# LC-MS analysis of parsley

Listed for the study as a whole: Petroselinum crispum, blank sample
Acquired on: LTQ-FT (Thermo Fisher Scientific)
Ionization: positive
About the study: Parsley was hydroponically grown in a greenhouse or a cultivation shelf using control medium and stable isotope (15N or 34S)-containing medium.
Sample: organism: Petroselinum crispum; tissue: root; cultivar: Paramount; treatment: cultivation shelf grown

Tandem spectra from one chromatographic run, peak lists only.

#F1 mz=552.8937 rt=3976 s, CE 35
strong (>30%): 535.2932 534.3289 405.3163
medium (5-30%): 543.1852 540.3748 536.3782 516.6198 515.0065 510.2047 487.7706 478.8210 477.2599 469.9542 461.9372 450.3184 423.2253 422.0523 413.9240 406.2831 404.4743 403.1791 383.1714 354.3795 308.2315 178.9919
weak (<5%): 528.6774 525.5299 521.3591 518.8079 488.8339 451.4843 437.4950 418.2779 380.3764 377.2062 349.3845

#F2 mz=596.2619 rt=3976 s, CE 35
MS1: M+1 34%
strong (>30%): 565.3202 564.2060 435.2459
medium (5-30%): 579.4415 578.2987 521.2765 490.3138 489.2688 468.3011 467.2460 436.2102
weak (<5%): 522.3586 229.1217

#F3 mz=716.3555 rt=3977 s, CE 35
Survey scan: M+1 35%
strong (>30%): 570.3979 569.4357
medium (5-30%): 641.4659 587.3193 409.2745
weak (<5%): 588.4122 484.2669

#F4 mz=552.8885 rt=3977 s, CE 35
strong (>30%): 543.4311 535.2478 534.3882 405.2143
medium (5-30%): 536.3220 517.3324 515.7624 504.0292 495.3484 491.9499 488.4954 487.8654 483.0326 479.8635 478.9075 477.3211 450.2955 424.3709 423.1087 422.1593 406.2023 397.3533 391.6509 312.2592
weak (<5%): 531.0403 493.4609 489.3452 470.3153 433.5201 418.9419 407.3940 321.6994 310.3243 309.2458 308.0767 241.0614

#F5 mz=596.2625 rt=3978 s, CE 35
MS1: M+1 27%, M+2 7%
strong (>30%): 565.3781 564.2542 435.1909
medium (5-30%): 579.3613 578.3824 521.3408 489.2030 467.1682 436.3082
weak (<5%): 490.2558 468.2731 449.2618

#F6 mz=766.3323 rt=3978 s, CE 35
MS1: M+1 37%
strong (>30%): 619.3578
medium (5-30%): 748.4499 637.4161 475.2771
weak (<5%): 544.2488 524.3116

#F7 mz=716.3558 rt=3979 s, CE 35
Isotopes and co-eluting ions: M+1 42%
strong (>30%): 570.4410 569.4402
medium (5-30%): 587.3559
weak (<5%): 641.4461 409.3416

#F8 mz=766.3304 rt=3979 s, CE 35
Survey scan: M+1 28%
strong (>30%): 619.3557
medium (5-30%): 637.2986 475.4044
weak (<5%): 748.5240 395.2880

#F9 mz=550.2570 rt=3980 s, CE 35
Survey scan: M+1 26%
strong (>30%): 403.3405
medium (5-30%): 532.3512 531.4144 475.1470 457.1516 421.2078 243.2480 189.0716
weak (<5%): 533.3123 429.1582

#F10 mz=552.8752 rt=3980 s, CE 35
strong (>30%): 535.3203 534.4686 405.2526
medium (5-30%): 543.2194 536.4324 530.8773 525.3214 520.3167 517.1569 515.0029 508.3205 494.3679 493.6512 488.9228 488.0341 479.3536 478.5454 477.4044 474.3233 452.1898 450.2809 442.8874 423.4344 407.1057 406.3084 403.2042 243.1293 191.1299
weak (<5%): 544.0200 505.8889 449.0963 436.8645 404.0549 385.9966 365.4381 321.3680

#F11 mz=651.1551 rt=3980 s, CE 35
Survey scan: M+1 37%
strong (>30%): 519.2181 271.1592
medium (5-30%): 632.4661 433.2070
weak (<5%): 633.4700 565.1890 184.0809

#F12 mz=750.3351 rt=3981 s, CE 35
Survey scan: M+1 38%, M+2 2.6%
strong (>30%): 603.3480
medium (5-30%): 621.2680 475.3676
weak (<5%): 732.3613 379.2701

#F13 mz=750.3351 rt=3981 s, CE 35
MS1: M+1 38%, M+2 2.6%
strong (>30%): 604.4241 603.4067
medium (5-30%): 622.4429 621.3515 475.3730
weak (<5%): 733.4312 379.1869 276.1456

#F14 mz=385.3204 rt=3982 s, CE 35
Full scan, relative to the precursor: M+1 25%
strong (>30%): 326.3065
medium (5-30%): 188.0660
weak (<5%): 176.0545

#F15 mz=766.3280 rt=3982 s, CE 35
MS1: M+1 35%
strong (>30%): 619.4244
medium (5-30%): 748.3491 637.4238 544.2971 475.4420
weak (<5%): 691.3785 395.2549

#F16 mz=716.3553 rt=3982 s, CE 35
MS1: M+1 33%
strong (>30%): 570.4324 569.4316
medium (5-30%): 587.3359 409.3931
weak (<5%): 641.4704 588.3749

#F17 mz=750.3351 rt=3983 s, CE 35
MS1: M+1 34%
strong (>30%): 603.3624
medium (5-30%): 621.3861 475.3840
weak (<5%): 732.3071

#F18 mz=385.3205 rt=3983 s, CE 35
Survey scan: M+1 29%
strong (>30%): 326.2929
medium (5-30%): 188.0876 176.0383

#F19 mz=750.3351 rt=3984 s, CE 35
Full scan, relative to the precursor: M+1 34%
strong (>30%): 604.4089 603.4070
medium (5-30%): 621.3206 475.3569
weak (<5%): 622.3412 379.2004

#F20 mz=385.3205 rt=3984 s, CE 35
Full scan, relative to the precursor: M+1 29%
strong (>30%): 327.3331 326.2890
medium (5-30%): 189.1808 188.0974 176.1451
weak (<5%): 200.1185

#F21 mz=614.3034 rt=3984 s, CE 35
strong (>30%): 596.4324 595.2466 581.2964 549.1733 539.5309 485.3486 467.2180 454.4683 402.0117
medium (5-30%): 597.8510 591.3380 587.3929 582.3254 579.2988 577.3416 576.2335 569.3762 564.3564 542.3109 541.5611 540.8098 538.3358 534.7605 524.4380 494.8621 488.2040 484.4601 471.2775 450.3516 436.4939 435.3721 434.4195 433.4414 427.3890 422.2569 378.0176

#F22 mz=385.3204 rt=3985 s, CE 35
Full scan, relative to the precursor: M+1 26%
strong (>30%): 326.2883
medium (5-30%): 188.0856 176.1180

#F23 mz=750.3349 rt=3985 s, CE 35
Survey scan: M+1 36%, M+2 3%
strong (>30%): 603.3658
medium (5-30%): 621.4360 475.3406
weak (<5%): 732.3627 379.1428

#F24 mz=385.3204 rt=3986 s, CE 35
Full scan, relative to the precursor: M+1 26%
strong (>30%): 327.3406 326.3052
medium (5-30%): 188.0912 176.0639
weak (<5%): 189.1005

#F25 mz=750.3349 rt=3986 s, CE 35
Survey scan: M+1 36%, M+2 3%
strong (>30%): 604.4177 603.3865
medium (5-30%): 622.3890 621.3050 475.2638
weak (<5%): 732.4639 379.2903 276.1490

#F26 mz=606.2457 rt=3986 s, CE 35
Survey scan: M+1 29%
strong (>30%): 531.2395
medium (5-30%): 588.3965 503.3377

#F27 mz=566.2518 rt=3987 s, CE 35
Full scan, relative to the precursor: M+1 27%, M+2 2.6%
strong (>30%): 548.3671 522.4781 419.1793 324.1271 306.0323
medium (5-30%): 547.7354 521.6415 520.4528 504.3832 491.4466 473.4420 437.2366 404.3806 401.2548 316.2076 288.1558 275.3457 274.1107 272.1149 271.0640 179.0851 176.9393
weak (<5%): 530.4380 466.4891 445.2121 436.2640 434.1622 433.1503 388.2008 370.3114 291.2700 273.1252 233.1875

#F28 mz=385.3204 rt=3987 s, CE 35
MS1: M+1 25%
strong (>30%): 327.2960 326.3258
medium (5-30%): 188.1147 176.0923

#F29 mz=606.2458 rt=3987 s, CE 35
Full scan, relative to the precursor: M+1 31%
strong (>30%): 531.1213
medium (5-30%): 588.3427 503.3021
weak (<5%): 587.6359

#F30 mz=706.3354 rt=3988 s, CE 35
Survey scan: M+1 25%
strong (>30%): 577.3883 359.2857
medium (5-30%): 688.4210 560.4085 559.3172 402.3337 385.2293 217.1056 209.1302
weak (<5%): 346.1939 263.2174 249.0388

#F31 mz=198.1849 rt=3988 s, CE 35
strong (>30%): 180.1416 121.0492 106.9694 100.0679 97.0187 94.9814 93.0517 82.9928 81.0098 69.0138
medium (5-30%): 181.1248 169.9710 156.9460 156.0968 152.1272 139.1334 134.9756 128.0664 125.0184 124.0182 123.1116 114.0791 110.9772 110.1423 109.0117 95.9812 86.0976 85.0583 72.0613 70.9596 66.9907
weak (<5%): 171.1098 154.0725 90.9645

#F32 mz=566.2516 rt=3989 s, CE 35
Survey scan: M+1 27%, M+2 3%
strong (>30%): 548.2739 522.3923 324.0399 306.0355
medium (5-30%): 520.2454 491.3690 473.3908 437.3223 433.2502 419.3139 404.3335 401.3146 316.3463 288.1419 275.2452 273.2059 272.0666 271.0709 176.9528
weak (<5%): 530.4753 492.4719 436.3368 388.2268 370.3008 274.0734 233.0225 179.0631

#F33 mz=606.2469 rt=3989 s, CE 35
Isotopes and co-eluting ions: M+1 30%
strong (>30%): 531.1470
medium (5-30%): 588.3683 503.3563

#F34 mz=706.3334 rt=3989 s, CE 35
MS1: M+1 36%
strong (>30%): 577.3102 359.2363
medium (5-30%): 688.4866 560.4760 559.4272 402.2105 385.3319 346.1309 217.1702 209.0395
weak (<5%): 687.5004 251.1571 249.2360

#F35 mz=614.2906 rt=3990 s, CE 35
strong (>30%): 595.6382 582.3221 581.2830
medium (5-30%): 605.3196 596.5939 587.0222 578.4860 577.4919 575.8746 567.1964 564.3983 554.7123 552.3265 541.1833 504.1734 483.2641 459.3806 449.2332 434.9180 426.1260 421.7493 419.2396 413.2473 339.3265
weak (<5%): 605.9870 579.4633 565.6008 563.2663 549.3912 514.2664 468.6596 467.4105 454.3181 451.4059 393.1868 386.3170

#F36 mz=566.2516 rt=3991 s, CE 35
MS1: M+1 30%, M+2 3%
strong (>30%): 548.4553 522.2692 419.1641 324.1117 306.0536
medium (5-30%): 547.8397 520.4277 491.3070 473.3795 437.1311 404.3648 401.2582 316.3101 288.2172 275.3246 274.1917 272.1747 271.1043 177.0029
weak (<5%): 556.5771 530.3977 492.4762 434.1193 433.0911 388.2692 370.3870 273.2481 232.9258 215.1410 179.1134

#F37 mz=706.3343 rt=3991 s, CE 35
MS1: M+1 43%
strong (>30%): 577.3937 359.2352
medium (5-30%): 688.5812 687.7263 560.5190 559.5161 558.7531 402.2093 373.2933 346.1517 217.1027 209.1398
weak (<5%): 670.2752 385.2805 384.2951 249.0674 247.2096

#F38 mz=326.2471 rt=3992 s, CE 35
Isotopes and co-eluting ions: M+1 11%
strong (>30%): 308.2073 202.2156 200.2029 188.1111 176.0701
medium (5-30%): 298.3269 284.2771 270.2480 269.2111 228.1228 227.1223 214.1040 198.1015
weak (<5%): 309.3273 282.2931 268.2085 241.1352 224.1487 223.2254 186.0696 184.1325

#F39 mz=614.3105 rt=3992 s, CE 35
strong (>30%): 596.3961 595.4565 581.4294 564.4344
medium (5-30%): 605.0010 598.9112 597.4307 591.6706 587.5510 582.2779 580.4468 577.5180 563.5228 550.4424 541.1043 539.1859 533.2171 525.8029 505.3896 493.8220 485.2668 484.4790 475.0428 467.3243 460.4122 459.1373 441.3105 439.3566 436.2252 430.4213 413.3576 399.0493 381.8119 325.2067 297.2597
weak (<5%): 594.2276

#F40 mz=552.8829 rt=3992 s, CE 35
strong (>30%): 536.4899 535.4109 534.3115 478.6542 423.3546 405.3277 404.3005 279.2533
medium (5-30%): 543.4825 525.2892 520.7320 518.0310 516.8939 515.1218 508.3141 507.3577 495.2634 492.3933 491.2681 488.1004 479.4757 477.2726 451.3130 450.2354 429.0892 421.3727 413.4479 406.3810 390.4025 377.1072 374.3964 370.6852 271.8687 243.0498 230.1791 191.8461
